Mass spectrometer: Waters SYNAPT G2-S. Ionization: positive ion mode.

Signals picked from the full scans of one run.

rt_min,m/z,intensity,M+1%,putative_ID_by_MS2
14.04,806.8628,2.4e3,-,
14.04,802.4612,2.3e3,-,
14.10,684.1996,2.1e4,63,
14.10,849.5516,1.7e4,-,
14.10,651.5311,9.9e3,53,
14.10,836.5143,5.0e3,54,
14.10,811.4615,4.5e3,-,
14.10,664.5044,3.9e3,56,
14.10,833.4488,2.6e3,-,
14.10,675.5131,2.3e3,-,
14.10,714.5042,2.1e3,-,
14.19,719.5421,3.0e3,-,
14.19,802.5874,2.8e3,-,
14.19,772.4864,2.2e3,-,
14.25,778.5340,2.1e5,46,
14.25,800.5169,5.2e4,46,C44H76NNaO8P+
14.25,822.5400,4.2e4,-,
14.25,795.5006,2.2e4,-,
14.25,810.5005,2.1e4,51,
14.25,647.4987,1.5e4,38,
14.25,798.5617,1.4e4,-,
14.25,748.5201,7.5e3,55,
14.25,832.4849,7.3e3,52,
14.25,807.6094,5.6e3,-,
14.25,845.7188,4.5e3,-,
14.25,773.5032,4.2e3,-,
14.25,425.3246,3.7e3,-,
14.25,699.5922,3.2e3,-,
14.25,718.5307,3.1e3,-,
14.25,806.6384,3.1e3,-,
14.25,693.4801,2.9e3,59,
14.25,642.5289,2.7e3,-,
14.25,834.5300,2.6e3,-,
14.25,644.4697,2.5e3,-,
14.25,631.4901,2.3e3,-,
14.33,826.5325,3.2e5,47,
14.33,776.5168,2.7e4,48,
14.33,816.4904,2.1e4,66,
14.33,611.3625,2.0e4,-,
14.33,767.4593,1.8e4,47,
14.33,796.5800,1.2e4,45,
14.33,728.5201,1.0e4,49,
14.33,794.6025,6.1e3,44,
14.33,589.4801,5.6e3,43,
14.33,283.2626,4.4e3,-,
14.33,729.5122,2.7e3,-,
14.33,828.4786,2.7e3,-,
14.39,804.5494,1.2e6,47,
14.39,842.5061,1.6e5,48,C46H78KNO8P+
14.39,792.4907,1.4e4,-,
14.39,783.4322,8.8e3,43,
14.39,635.5212,8.8e3,42,
14.39,800.4551,7.0e3,-,
14.39,800.5741,6.3e3,50,
14.39,313.2729,6.0e3,-,
14.39,684.5726,4.0e3,55,
14.39,848.2683,3.0e3,-,
14.39,665.4538,3.0e3,-,
14.39,280.0959,2.9e3,-,
14.39,712.6048,2.4e3,-,
14.46,740.5193,1.5e5,41,C41H75NO8P+
14.46,754.5349,9.2e4,42,
14.46,762.5015,5.8e4,-,
14.46,599.5011,5.6e4,41,
14.46,536.1633,2.4e4,-,
14.46,778.4751,1.7e4,46,
14.46,774.5602,1.6e4,46,
14.46,353.2463,1.3e4,-,
14.46,281.0503,1.1e4,-,
14.46,551.5011,8.2e3,34,
14.46,776.5733,6.5e3,-,
14.46,621.5421,6.5e3,46,
14.46,607.4910,6.2e3,40,
14.46,475.2949,5.6e3,-,
14.46,419.2334,5.4e3,-,
14.46,643.4670,5.1e3,-,
14.46,804.5957,4.2e3,-,
14.46,768.5869,4.0e3,-,
14.46,617.5112,3.4e3,-,
14.46,838.6242,3.3e3,-,
14.46,792.6689,2.7e3,-,
14.46,207.0321,2.2e3,-,
14.46,835.5267,2.2e3,-,
14.54,766.5347,1.9e5,44,
14.54,744.5506,7.3e4,45,C41H78NO8P [M+H]+
14.54,788.5176,6.0e4,46,
14.54,625.5156,4.5e4,43,
14.54,804.4929,2.1e4,49,
14.54,826.4707,6.0e3,-,
14.54,339.2884,4.4e3,-,
14.54,363.1710,4.3e3,-,
14.54,795.6024,3.6e3,-,
14.54,772.5297,2.8e3,-,
14.54,719.5195,2.6e3,-,
14.54,827.5972,2.5e3,-,
14.54,703.5445,2.3e3,-,
14.54,840.5856,2.2e3,-,
14.60,770.5660,6.1e4,44,
14.60,793.4788,1.9e4,24,
14.60,760.4854,1.7e4,-,
